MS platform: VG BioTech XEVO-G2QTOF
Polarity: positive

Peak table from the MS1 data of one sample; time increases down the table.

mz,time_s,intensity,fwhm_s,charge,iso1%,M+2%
117.936,813,3.8e2,5,-,-,-
147.949,813,1.6e2,4,-,-,-
110.019,813,1.6e2,5,-,-,-
164.948,813,1.3e2,4,-,-,-
276.892,813,1.3e2,2,-,-,-
136.950,813,1.9e2,2,-,-,-
304.888,813,1.1e2,1,-,-,-
145.954,814,2.8e2,5,-,-,-
145.930,814,2.8e2,5,-,-,-
241.885,814,1.9e2,8,-,-,-
161.969,814,1.6e2,5,-,-,-
145.925,814,2.3e2,3,-,-,-
140.994,814,1.7e2,3,-,-,-
200.974,814,1.2e2,3,-,-,-
186.979,815,2.3e2,3,-,-,-
156.966,815,2.5e2,3,1,21,-
154.990,815,1.8e2,7,-,-,-
180.991,815,1.4e2,4,-,-,-
154.966,815,1.8e2,2,-,-,-
169.975,815,1.6e2,6,-,-,-
147.933,815,1.4e2,2,-,-,-
172.977,816,1.2e2,3,-,-,-
114.968,816,1.2e2,7,-,-,-
145.956,817,2.1e2,1,-,-,-
142.956,817,2.7e2,7,-,-,-
287.890,817,1.4e2,3,-,-,-
145.933,818,2.4e2,2,-,-,-
136.954,818,2.8e2,6,-,-,-
171.994,818,1.9e2,6,-,-,-
89.507,818,1.8e2,3,-,-,-
114.962,818,1.3e2,3,-,-,-
149.936,820,1.6e2,3,-,-,-
136.951,821,2.4e2,7,-,-,-
202.955,821,1.1e2,1,-,-,-
258.890,821,1.5e2,6,-,-,-
263.866,821,1.4e2,2,-,-,-
186.981,822,1.9e2,7,-,-,-
161.974,822,1.6e2,2,-,-,-
107.950,823,2.7e2,9,-,-,-
117.931,823,1.6e2,3,-,-,-
